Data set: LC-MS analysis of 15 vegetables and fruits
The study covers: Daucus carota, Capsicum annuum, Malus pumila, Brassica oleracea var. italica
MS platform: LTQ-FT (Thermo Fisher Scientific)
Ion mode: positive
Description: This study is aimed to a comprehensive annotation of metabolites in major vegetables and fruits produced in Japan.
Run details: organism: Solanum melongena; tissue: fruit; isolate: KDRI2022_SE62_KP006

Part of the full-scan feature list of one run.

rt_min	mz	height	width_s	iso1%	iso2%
102.74	279.232	6.0e4	16	-	-
102.74	489.319	5.9e4	12	-	-
102.74	675.748	5.7e4	75	-	-
102.74	537.390	5.6e4	10	-	-
102.74	673.218	5.1e4	159	-	-
102.74	267.268	4.9e4	16	-	-
102.74	614.737	4.8e4	104	-	-
102.74	537.535	4.3e4	90	41	-
102.74	650.626	4.3e4	26	47	-
102.74	843.093	4.0e4	214	-	-
102.74	750.201	4.0e4	202	-	-
102.74	612.643	3.7e4	104	-	-
102.74	338.342	3.7e4	20	-	-
102.74	954.861	3.6e4	33	69	-
102.74	512.393	3.5e4	12	-	-
102.74	607.461	3.5e4	29	-	-
102.74	613.792	3.2e4	68	-	-
102.74	748.641	3.0e4	107	-	-
102.74	604.472	2.9e4	26	-	-
102.74	664.605	2.8e4	22	-	-
102.74	326.305	2.6e4	12	-	-
102.74	610.564	2.5e4	75	-	-
102.74	615.790	2.3e4	29	-	-
102.74	349.274	2.1e4	16	-	-
102.74	449.326	2.0e4	21	-	-
102.74	590.447	1.8e4	26	-	-
102.74	372.329	1.6e4	25	-	-
102.74	691.489	1.6e4	21	-	-
102.74	632.445	1.3e4	22	-	-
102.74	1013.865	1.2e4	15	-	-
102.80	625.407	3.3e4	44	-	-
102.80	656.570	1.7e4	20	-	-
102.80	618.423	1.7e4	29	-	-
102.84	408.369	1.3e5	17	21	-
102.84	377.326	6.6e4	14	-	-
102.84	422.384	4.0e4	10	-	-
102.84	641.382	3.9e4	51	34	-
102.84	674.480	2.7e4	67	-	-
102.88	394.353	3.3e4	14	-	-
102.88	399.307	2.1e4	21	-	-
102.88	467.335	1.6e4	29	-	-
102.88	663.456	1.2e4	42	-	-
102.92	625.489	1.0e5	40	-	-
102.92	634.470	6.9e4	55	44	-
102.92	604.461	5.3e4	30	-	-
102.92	630.442	2.8e4	24	-	-
102.92	652.545	1.8e4	28	-	-
102.98	364.342	6.1e4	15	18	-
102.98	938.286	5.0e4	42	92	82
102.98	677.509	4.2e4	36	42	-
102.98	350.326	1.8e4	13	-	-
102.98	378.358	1.5e4	15	-	-
103.04	924.273	4.9e4	36	93	77
103.04	606.476	2.0e4	16	-	-
103.04	584.480	1.2e4	26	-	-
103.10	626.561	4.3e4	16	28	-
103.10	643.414	2.2e4	16	-	-
103.10	940.855	1.3e4	16	-	-
103.10	685.527	1.3e4	14	-	-
103.16	540.448	2.2e4	35	-	-
103.16	625.388	1.5e4	13	-	-
103.16	998.296	1.1e4	21	-	-
103.16	660.400	1.1e4	24	-	-
103.21	618.474	6.7e4	28	-	-
103.21	652.468	5.5e4	20	35	-
103.21	512.394	2.9e4	16	-	-
103.21	666.495	2.2e4	82	-	-
103.21	609.414	1.7e4	35	-	-
103.31	617.465	1.8e4	18	-	-
103.31	602.444	1.8e4	24	-	-
103.31	813.498	1.5e4	8	-	-
103.35	792.560	3.0e4	18	48	-
103.35	496.422	2.2e4	25	-	-
103.35	510.438	1.7e4	27	-	-
103.38	654.453	5.7e4	20	-	-
103.38	668.467	3.7e4	18	-	-
103.38	1013.307	1.3e4	40	-	-
103.44	675.387	3.2e4	20	42	-
103.44	659.413	2.6e4	13	-	-
103.44	669.462	2.0e4	47	-	-
103.51	694.495	2.0e4	101	-	-
103.51	452.395	1.6e4	41	-	-
103.63	627.425	5.8e4	25	42	-
103.63	605.443	3.1e4	27	-	-
103.63	613.692	1.5e4	45	-	-
103.63	480.280	1.2e4	122	-	-
103.63	542.318	1.2e4	47	-	-
103.68	600.416	1.2e5	19	41	-
103.68	643.398	7.0e4	23	40	-
103.68	609.271	5.5e4	13	-	-
103.68	650.505	4.1e4	51	-	-
103.68	675.492	2.0e4	19	34	-
103.68	959.673	1.2e4	16	-	-
103.73	626.493	2.5e4	19	-	-
103.73	310.310	2.3e4	35	-	-
103.79	629.440	1.1e5	26	36	-
103.79	645.413	1.0e5	30	42	14
103.79	652.523	4.9e4	22	-	-
103.79	678.504	1.7e4	45	-	-
103.79	806.572	1.5e4	12	-	-
